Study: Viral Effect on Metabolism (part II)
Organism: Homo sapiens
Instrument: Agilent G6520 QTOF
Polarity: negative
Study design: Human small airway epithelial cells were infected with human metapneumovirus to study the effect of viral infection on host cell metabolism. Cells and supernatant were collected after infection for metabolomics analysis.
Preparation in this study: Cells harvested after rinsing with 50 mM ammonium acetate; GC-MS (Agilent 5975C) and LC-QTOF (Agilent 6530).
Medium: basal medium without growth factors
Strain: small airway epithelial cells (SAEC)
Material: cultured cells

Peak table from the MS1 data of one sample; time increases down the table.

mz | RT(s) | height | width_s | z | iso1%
418.252 | 1656 | 1.4e3 | 100 | - | -
470.256 | 1656 | 1.0e3 | 24 | - | -
344.995 | 1657 | 1.9e3 | 9 | - | -
215.037 | 1657 | 1.0e3 | 18 | - | -
202.054 | 1658 | 2.6e3 | 49 | - | -
435.280 | 1658 | 2.2e3 | 6 | - | -
336.898 | 1658 | 2.2e3 | 79 | - | -
365.229 | 1658 | 1.8e3 | 8 | - | -
276.049 | 1658 | 1.1e3 | 18 | - | -
292.891 | 1659 | 3.6e3 | 133 | - | -
263.105 | 1659 | 1.2e3 | 19 | - | -
334.144 | 1659 | 1.2e3 | 38 | - | -
192.904 | 1659 | 1.2e3 | 84 | - | -
304.169 | 1660 | 1.5e3 | 108 | - | -
450.311 | 1660 | 1.3e3 | 19 | - | -
130.993 | 1661 | 1.4e3 | 9 | - | -
237.091 | 1661 | 1.3e3 | 16 | - | -
186.974 | 1662 | 2.2e3 | 70 | - | -
310.902 | 1662 | 1.9e3 | 66 | - | -
345.000 | 1662 | 1.8e3 | 43 | - | -
755.456 | 1662 | 1.4e3 | 92 | - | -
609.353 | 1663 | 2.1e3 | 61 | - | -
234.924 | 1663 | 1.9e3 | 26 | - | -
116.999 | 1663 | 1.2e3 | 94 | - | -
210.923 | 1664 | 2.0e3 | 41 | - | -
248.046 | 1664 | 1.4e3 | 18 | - | -
404.232 | 1664 | 1.2e3 | 84 | - | -
369.100 | 1664 | 1.0e3 | 59 | - | -
215.035 | 1664 | 1.0e3 | 8 | - | -
291.101 | 1665 | 1.7e3 | 11 | - | -
220.066 | 1666 | 1.4e3 | 33 | - | -
306.076 | 1666 | 1.3e3 | 25 | - | -
211.064 | 1667 | 1.3e3 | 43 | - | -
448.267 | 1668 | 1.9e3 | 33 | - | -
225.073 | 1668 | 1.3e3 | 6 | - | -
487.277 | 1668 | 1.1e3 | 8 | - | -
129.092 | 1669 | 1.0e3 | 32 | - | -
194.934 | 1670 | 2.1e3 | 27 | - | -
325.182 | 1670 | 1.1e3 | 31 | - | -
423.091 | 1670 | 1.0e3 | 24 | - | -
435.284 | 1672 | 2.0e3 | 70 | - | -
318.148 | 1673 | 1.4e3 | 143 | - | -
487.285 | 1673 | 1.0e3 | 35 | - | -
263.041 | 1674 | 2.0e3 | 48 | - | -
214.913 | 1674 | 1.2e3 | 51 | - | -
306.076 | 1675 | 1.2e3 | 59 | - | -
130.995 | 1675 | 1.2e3 | 10 | - | -
417.265 | 1675 | 1.0e3 | 27 | - | -
351.094 | 1676 | 2.0e3 | 325 | - | -
430.974 | 1676 | 1.1e3 | 53 | - | -
341.027 | 1677 | 1.7e3 | 10 | - | -
341.030 | 1679 | 1.6e3 | 57 | - | -
327.018 | 1681 | 2.1e3 | 16 | - | -
463.294 | 1681 | 1.4e3 | 25 | - | -
356.993 | 1681 | 1.0e3 | 19 | - | -
271.081 | 1683 | 2.1e3 | 48 | - | -
234.923 | 1683 | 1.5e3 | 19 | - | -
494.965 | 1683 | 1.2e3 | 6 | - | -
352.035 | 1683 | 1.0e3 | 48 | - | -
253.072 | 1684 | 2.9e3 | 20 | - | -
435.279 | 1684 | 1.8e3 | 25 | - | -
476.326 | 1684 | 1.4e3 | 40 | - | -
263.044 | 1685 | 1.7e3 | 19 | - | -
291.104 | 1685 | 1.3e3 | 29 | - | -
192.070 | 1686 | 1.6e3 | 153 | - | -
365.236 | 1687 | 1.3e3 | 9 | - | -
237.092 | 1687 | 1.2e3 | 17 | - | -
326.021 | 1688 | 1.2e3 | 48 | - | -
194.906 | 1691 | 1.5e3 | 23 | - | -
345.091 | 1691 | 1.4e3 | 8 | - | -
268.155 | 1691 | 1.2e3 | 140 | - | -
489.296 | 1692 | 1.1e3 | 20 | - | -
210.926 | 1694 | 1.9e3 | 13 | - | -
192.906 | 1694 | 1.2e3 | 12 | - | -
428.264 | 1694 | 1.0e3 | 7 | - | -
262.074 | 1696 | 1.4e3 | 48 | - | -
291.100 | 1697 | 1.6e3 | 44 | - | -
460.302 | 1698 | 1.0e3 | 45 | - | -
307.012 | 1699 | 1.9e3 | 60 | - | -
365.247 | 1699 | 1.3e3 | 14 | - | -
180.994 | 1700 | 2.0e3 | 13 | - | -
230.992 | 1701 | 2.3e3 | 4 | - | -
475.297 | 1701 | 1.2e3 | 12 | - | -
448.265 | 1702 | 1.4e3 | 38 | - | -
248.048 | 1704 | 1.5e3 | 58 | - | -
274.053 | 1705 | 2.7e3 | 263 | - | -
344.999 | 1705 | 1.5e3 | 18 | - | -
234.924 | 1705 | 1.4e3 | 50 | - | -
609.354 | 1707 | 1.4e3 | 25 | - | -
307.012 | 1708 | 1.8e3 | 31 | - | -
261.127 | 1709 | 1.3e3 | 25 | - | -
345.087 | 1710 | 1.7e3 | 45 | - | -
582.366 | 1710 | 1.3e3 | 32 | - | -
194.935 | 1711 | 2.0e3 | 14 | - | -
271.081 | 1712 | 1.8e3 | 26 | - | -
356.996 | 1712 | 1.2e3 | 44 | - | -
307.015 | 1713 | 1.6e3 | 8 | - | -
194.981 | 1713 | 1.1e3 | 41 | - | -
605.997 | 1713 | 1.0e3 | 215 | - | -
263.040 | 1714 | 2.0e3 | 14 | - | -
225.078 | 1715 | 1.6e3 | 69 | - | -
463.286 | 1715 | 1.2e3 | 9 | - | -
334.143 | 1715 | 1.1e3 | 46 | - | -
473.285 | 1717 | 1.5e3 | 49 | - | -
430.973 | 1717 | 1.4e3 | 67 | - | -
592.331 | 1717 | 1.0e3 | 29 | - | -
195.034 | 1718 | 1.5e3 | 80 | - | -
780.028 | 1719 | 1.0e3 | 262 | - | -
210.926 | 1721 | 2.1e3 | 22 | - | -
310.900 | 1722 | 1.7e3 | 10 | - | -
344.994 | 1722 | 1.7e3 | 24 | - | -
489.300 | 1722 | 1.0e3 | 12 | - | -
327.015 | 1723 | 2.4e3 | 433 | - | -
196.995 | 1725 | 1.9e3 | 115 | - | -
191.020 | 1726 | 2.0e3 | 142 | - | -
263.101 | 1726 | 1.1e3 | 32 | - | -
609.354 | 1727 | 1.3e3 | 73 | - | -
444.972 | 1728 | 1.6e3 | 119 | - | -
391.242 | 1728 | 1.3e3 | 53 | - | -
402.995 | 1728 | 1.2e3 | 99 | - | -
293.177 | 1729 | 1.1e3 | 23 | - | -
271.029 | 1730 | 1.5e3 | 8 | - | -
463.285 | 1730 | 1.1e3 | 17 | - | -
365.245 | 1731 | 1.1e3 | 22 | - | -
156.947 | 1732 | 2.1e3 | 24 | - | -
194.933 | 1732 | 1.8e3 | 23 | - | -
390.252 | 1732 | 1.6e3 | 67 | - | -
310.903 | 1733 | 1.2e3 | 22 | - | -
448.263 | 1735 | 1.4e3 | 104 | - | -
326.022 | 1736 | 1.0e3 | 84 | - | -
288.910 | 1738 | 1.5e3 | 140 | - | -
461.290 | 1739 | 1.5e3 | 94 | - | -
291.105 | 1741 | 1.2e3 | 10 | - | -
254.023 | 1741 | 1.1e3 | 27 | - | -
383.120 | 1741 | 1.0e3 | 38 | - | -
307.009 | 1743 | 1.7e3 | 8 | - | -
194.056 | 1744 | 1.0e3 | 10 | - | -
191.022 | 1747 | 1.4e3 | 9 | - | -
582.367 | 1747 | 1.1e3 | 81 | - | -
448.267 | 1748 | 1.4e3 | 12 | - | -
325.185 | 1748 | 1.2e3 | 16 | - | -
263.042 | 1749 | 2.2e3 | 56 | - | -
220.065 | 1749 | 1.7e3 | 94 | - | -
237.090 | 1749 | 1.3e3 | 106 | - | -
195.037 | 1749 | 1.2e3 | 26 | - | -
271.026 | 1751 | 1.7e3 | 22 | - | -
311.168 | 1751 | 1.2e3 | 62 | - | -
418.250 | 1751 | 1.1e3 | 60 | - | -
286.912 | 1753 | 3.2e3 | 284 | - | -
352.036 | 1754 | 1.0e3 | 54 | - | -
365.245 | 1754 | 1.0e3 | 26 | - | -
194.938 | 1756 | 1.9e3 | 13 | - | -
463.288 | 1756 | 1.1e3 | 28 | - | -
233.924 | 1757 | 1.2e3 | 51 | - | -
325.185 | 1757 | 1.1e3 | 20 | - | -
276.049 | 1757 | 1.0e3 | 54 | - | -
344.988 | 1758 | 1.6e3 | 7 | - | -
119.136 | 1758 | 1.1e3 | 49 | - | -
263.101 | 1759 | 1.1e3 | 16 | - | -
253.071 | 1760 | 2.9e3 | 216 | - | -
261.126 | 1760 | 1.1e3 | 58 | - | -
341.029 | 1761 | 1.6e3 | 96 | - | -
156.948 | 1763 | 1.7e3 | 72 | - | -
255.025 | 1763 | 1.7e3 | 121 | - | -
344.995 | 1763 | 1.6e3 | 5 | - | -
271.028 | 1763 | 1.4e3 | 10 | - | -
194.058 | 1763 | 1.1e3 | 77 | - | -
473.288 | 1765 | 1.3e3 | 39 | - | -
475.300 | 1765 | 1.1e3 | 50 | - | -
271.080 | 1766 | 2.0e3 | 11 | - | -
291.101 | 1767 | 1.4e3 | 40 | - | -
194.933 | 1768 | 1.7e3 | 6 | - | -
334.143 | 1768 | 1.1e3 | 61 | - | -
435.278 | 1769 | 1.2e3 | 32 | - | -
234.923 | 1770 | 1.2e3 | 102 | - | -
248.048 | 1772 | 1.6e3 | 31 | - | -
211.064 | 1772 | 1.3e3 | 82 | - | -
220.063 | 1772 | 1.3e3 | 13 | - | -
271.022 | 1773 | 1.7e3 | 13 | - | -
307.012 | 1773 | 1.6e3 | 39 | - | -
446.272 | 1774 | 1.1e3 | 41 | - | -
195.037 | 1775 | 1.2e3 | 11 | - | -
276.051 | 1775 | 1.1e3 | 5 | - | -
254.023 | 1775 | 1.1e3 | 34 | - | -
544.964 | 1776 | 1.3e3 | 83 | - | -
310.902 | 1777 | 1.3e3 | 71 | - | -
117.000 | 1777 | 1.2e3 | 41 | - | -
311.169 | 1777 | 1.2e3 | 54 | - | -
225.078 | 1778 | 1.8e3 | 35 | - | -
261.057 | 1778 | 1.7e3 | 118 | - | -
220.067 | 1778 | 1.2e3 | 8 | - | -
352.036 | 1778 | 1.0e3 | 34 | - | -
211.066 | 1779 | 1.3e3 | 5 | - | -
356.994 | 1779 | 1.0e3 | 59 | - | -
286.102 | 1780 | 1.7e3 | 109 | - | -
276.048 | 1783 | 1.1e3 | 14 | - | -
449.282 | 1783 | 1.1e3 | 11 | - | -
591.335 | 1785 | 1.0e3 | 54 | - | -
220.065 | 1786 | 1.4e3 | 53 | - | -
233.922 | 1786 | 1.1e3 | 10 | - | -
297.152 | 1787 | 1.4e3 | 81 | - | -
116.999 | 1787 | 1.0e3 | 42 | - | -
286.047 | 1787 | 1.0e3 | 59 | - | -
316.062 | 1787 | 1.0e3 | 27 | - | -
263.102 | 1787 | 1.0e3 | 9 | - | -
394.975 | 1788 | 2.2e3 | 280 | - | -
234.049 | 1788 | 1.1e3 | 58 | - | -
361.191 | 1789 | 1.0e3 | 31 | - | -
494.969 | 1793 | 1.5e3 | 129 | - | -
307.010 | 1797 | 1.9e3 | 41 | - | -
345.088 | 1797 | 1.6e3 | 173 | - | -
291.102 | 1797 | 1.2e3 | 6 | - | -
230.990 | 1798 | 2.8e3 | 55 | - | -
365.261 | 1798 | 1.1e3 | 8 | - | -
199.168 | 1799 | 1.3e3 | 11 | - | -
341.029 | 1800 | 1.9e3 | 130 | - | -
271.021 | 1800 | 1.5e3 | 21 | - | -
132.997 | 1802 | 1.9e3 | 220 | - | -
271.025 | 1802 | 1.5e3 | 19 | - | -
336.897 | 1802 | 1.2e3 | 42 | 1 | 33
276.049 | 1802 | 1.1e3 | 20 | - | -
248.048 | 1804 | 1.4e3 | 7 | - | -
434.288 | 1805 | 1.4e3 | 11 | - | -
195.034 | 1805 | 1.3e3 | 48 | - | -
344.994 | 1808 | 1.4e3 | 5 | - | -
233.924 | 1809 | 1.2e3 | 53 | - | -
383.117 | 1809 | 9.9e2 | 38 | - | -
318.148 | 1810 | 1.3e3 | 70 | - | -
459.312 | 1810 | 1.0e3 | 11 | - | -
210.925 | 1811 | 1.7e3 | 53 | - | -
311.168 | 1811 | 1.3e3 | 49 | - | -
263.103 | 1811 | 1.1e3 | 29 | - | -
291.104 | 1811 | 1.1e3 | 9 | - | -
261.058 | 1812 | 1.9e3 | 68 | - | -
248.050 | 1812 | 1.4e3 | 49 | - | -
365.253 | 1812 | 1.0e3 | 7 | - | -
234.047 | 1815 | 1.0e3 | 8 | - | -
344.989 | 1817 | 1.6e3 | 46 | - | -
250.034 | 1817 | 1.1e3 | 35 | - | -
494.967 | 1818 | 1.8e3 | 14 | - | -
132.937 | 1818 | 1.3e3 | 10 | - | -
255.026 | 1819 | 1.8e3 | 54 | - | -
291.099 | 1819 | 1.2e3 | 12 | - | -
390.252 | 1820 | 1.1e3 | 7 | - | -
194.934 | 1821 | 1.8e3 | 32 | - | -
494.971 | 1821 | 1.6e3 | 14 | - | -
480.969 | 1821 | 1.4e3 | 206 | - | -
434.293 | 1825 | 1.3e3 | 20 | - | -
194.985 | 1826 | 1.1e3 | 21 | - | -
215.036 | 1829 | 1.6e3 | 140 | - | -
269.041 | 1830 | 1.1e3 | 18 | - | -
336.895 | 1830 | 1.1e3 | 14 | - | -
117.001 | 1830 | 1.1e3 | 14 | - | -
475.301 | 1830 | 1.1e3 | 14 | - | -
325.183 | 1831 | 1.2e3 | 74 | - | -
288.909 | 1831 | 1.1e3 | 128 | - | -
390.248 | 1832 | 1.1e3 | 28 | - | -
194.937 | 1834 | 1.9e3 | 51 | - | -
334.143 | 1834 | 1.1e3 | 55 | - | -
310.900 | 1834 | 1.0e3 | 39 | - | -
156.949 | 1835 | 1.6e3 | 36 | - | -
291.100 | 1835 | 1.3e3 | 13 | - | -
276.049 | 1835 | 1.0e3 | 34 | - | -
352.036 | 1835 | 1.0e3 | 49 | - | -
307.009 | 1836 | 1.7e3 | 10 | - | -
234.049 | 1836 | 1.1e3 | 51 | - | -
237.092 | 1837 | 1.2e3 | 25 | - | -
271.021 | 1838 | 1.6e3 | 21 | - | -
432.263 | 1839 | 1.6e3 | 106 | - | -
473.286 | 1839 | 1.1e3 | 71 | - | -
330.984 | 1840 | 3.2e3 | 67 | - | -
194.932 | 1840 | 1.4e3 | 11 | - | -
199.170 | 1841 | 1.6e3 | 266 | - | -
262.074 | 1841 | 1.6e3 | 154 | - | -
271.083 | 1842 | 2.1e3 | 126 | - | -
281.248 | 1843 | 2.2e3 | 117 | - | -
430.973 | 1844 | 1.6e3 | 127 | - | -
215.038 | 1844 | 1.2e3 | 8 | - | -
286.102 | 1846 | 1.8e3 | 71 | - | -
291.102 | 1846 | 1.4e3 | 42 | - | -
434.290 | 1848 | 1.0e3 | 40 | - | -
156.951 | 1852 | 1.4e3 | 25 | - | -
210.928 | 1853 | 1.6e3 | 27 | - | -
286.100 | 1854 | 1.6e3 | 14 | - | -
230.990 | 1856 | 3.0e3 | 108 | - | -
276.049 | 1857 | 1.1e3 | 6 | - | -
248.051 | 1858 | 1.5e3 | 13 | - | -
326.019 | 1858 | 1.1e3 | 11 | - | -
459.310 | 1859 | 1.1e3 | 32 | - | -
196.994 | 1861 | 1.2e3 | 40 | - | -
312.987 | 1862 | 1.6e3 | 70 | - | -
365.262 | 1862 | 1.3e3 | 7 | - | -
390.252 | 1862 | 1.2e3 | 63 | - | -
461.290 | 1862 | 1.1e3 | 54 | - | -
286.046 | 1862 | 1.0e3 | 145 | - | -
195.037 | 1865 | 1.1e3 | 31 | - | -
234.048 | 1869 | 1.3e3 | 28 | - | -
220.065 | 1871 | 1.6e3 | 103 | - | -
318.149 | 1871 | 1.0e3 | 19 | - | -
365.261 | 1872 | 1.0e3 | 10 | - | -
344.993 | 1873 | 1.2e3 | 16 | - | -
336.898 | 1873 | 1.1e3 | 52 | - | -
194.986 | 1873 | 1.1e3 | 14 | - | -
186.974 | 1876 | 1.2e3 | 117 | - | -
307.012 | 1877 | 1.8e3 | 119 | - | -
156.949 | 1879 | 1.5e3 | 27 | - | -
352.037 | 1879 | 1.0e3 | 44 | - | -
530.965 | 1880 | 1.2e3 | 43 | - | -
191.022 | 1881 | 1.0e3 | 46 | - | -
248.050 | 1882 | 1.5e3 | 15 | - | -
271.017 | 1882 | 1.4e3 | 11 | - | -
311.168 | 1883 | 1.6e3 | 57 | - | -
984.998 | 1883 | 1.3e3 | 7 | - | -
867.003 | 1883 | 1.3e3 | 57 | - | -
432.267 | 1883 | 1.1e3 | 8 | - | -
969.000 | 1884 | 1.3e3 | 123 | - | -
365.260 | 1884 | 1.2e3 | 7 | 1 | 27
269.247 | 1884 | 1.1e3 | 66 | - | -
232.997 | 1884 | 1.1e3 | 9 | - | -
210.927 | 1885 | 1.6e3 | 55 | - | -
204.912 | 1886 | 1.1e3 | 47 | - | -
194.938 | 1887 | 1.6e3 | 11 | - | -
234.048 | 1887 | 1.2e3 | 28 | - | -
248.054 | 1888 | 1.5e3 | 11 | - | -
334.143 | 1888 | 1.3e3 | 66 | - | -
195.037 | 1888 | 1.1e3 | 16 | - | -
194.984 | 1891 | 1.1e3 | 30 | - | -
234.922 | 1892 | 1.0e3 | 25 | - | -
263.102 | 1894 | 1.0e3 | 14 | - | -
196.997 | 1895 | 1.1e3 | 15 | - | -
210.923 | 1897 | 1.4e3 | 8 | - | -
407.275 | 1897 | 1.3e3 | 13 | 1 | 43
183.008 | 1897 | 1.2e3 | 182 | - | -
194.056 | 1898 | 1.2e3 | 37 | - | -
116.999 | 1898 | 1.1e3 | 75 | - | -
237.090 | 1899 | 1.2e3 | 128 | - | -
344.991 | 1900 | 1.3e3 | 12 | - | -
211.065 | 1901 | 1.8e3 | 115 | - | -
271.081 | 1902 | 1.9e3 | 8 | - | -
233.924 | 1902 | 1.0e3 | 68 | - | -
365.258 | 1903 | 1.1e3 | 16 | - | -
263.042 | 1909 | 2.2e3 | 30 | - | -
248.050 | 1909 | 1.9e3 | 4 | - | -
276.049 | 1909 | 1.1e3 | 103 | - | -
644.958 | 1911 | 1.7e3 | 345 | 1 | 23
194.938 | 1912 | 1.6e3 | 26 | - | -
156.952 | 1914 | 1.2e3 | 18 | - | -
176.980 | 1914 | 1.1e3 | 10 | - | -
330.984 | 1915 | 2.8e3 | 105 | - | -
194.934 | 1919 | 1.5e3 | 16 | - | -
248.048 | 1923 | 1.5e3 | 11 | - | -
269.044 | 1923 | 1.1e3 | 56 | - | -
248.053 | 1924 | 1.6e3 | 11 | - | -
475.298 | 1924 | 1.0e3 | 18 | - | -
394.977 | 1926 | 1.3e3 | 21 | - | -
286.102 | 1933 | 1.8e3 | 73 | - | -
253.072 | 1934 | 3.0e3 | 152 | 1 | 17
116.999 | 1934 | 1.3e3 | 129 | - | -
263.103 | 1934 | 1.1e3 | 20 | - | -
432.262 | 1935 | 1.5e3 | 73 | - | -
262.074 | 1935 | 1.4e3 | 58 | - | -
480.969 | 1935 | 1.3e3 | 81 | - | -
258.924 | 1935 | 1.3e3 | 7 | - | -
310.901 | 1936 | 1.0e3 | 82 | - | -
199.170 | 1937 | 1.5e3 | 49 | - | -
605.998 | 1938 | 1.1e3 | 56 | - | -
271.018 | 1940 | 1.2e3 | 14 | - | -
288.912 | 1940 | 1.0e3 | 7 | - | -
352.033 | 1940 | 1.0e3 | 12 | - | -
344.996 | 1943 | 1.0e3 | 12 | - | -
271.020 | 1944 | 1.5e3 | 47 | - | -
220.065 | 1946 | 1.4e3 | 51 | - | -
258.921 | 1946 | 1.3e3 | 58 | - | -
344.985 | 1949 | 1.2e3 | 7 | - | -
234.052 | 1949 | 1.2e3 | 16 | - | -
248.050 | 1951 | 2.0e3 | 25 | - | -
192.068 | 1951 | 1.2e3 | 9 | - | -
156.954 | 1953 | 1.2e3 | 11 | - | -
263.043 | 1954 | 2.2e3 | 21 | - | -
286.100 | 1954 | 1.5e3 | 6 | - | -
263.102 | 1955 | 1.2e3 | 24 | - | -
265.031 | 1956 | 1.0e3 | 8 | - | -
262.076 | 1959 | 1.2e3 | 8 | - | -
210.927 | 1960 | 1.7e3 | 26 | - | -
277.051 | 1960 | 1.1e3 | 17 | - | -
365.259 | 1961 | 1.1e3 | 14 | - | -
416.268 | 1962 | 1.5e3 | 92 | - | -
345.088 | 1963 | 1.7e3 | 82 | - | -
882.999 | 1964 | 1.3e3 | 13 | - | -
269.247 | 1964 | 1.3e3 | 105 | - | -
241.217 | 1965 | 2.0e3 | 235 | - | -
1041.039 | 1965 | 1.8e3 | 12 | 1 | 33
311.169 | 1965 | 1.3e3 | 24 | - | -
969.003 | 1965 | 1.3e3 | 105 | - | -
248.052 | 1965 | 1.3e3 | 5 | - | -
448.259 | 1965 | 1.0e3 | 12 | - | -
706.993 | 1965 | 1.0e3 | 40 | - | -
271.083 | 1966 | 2.4e3 | 116 | - | -
337.235 | 1966 | 1.8e3 | 54 | 1 | 22
234.048 | 1966 | 1.4e3 | 33 | - | -
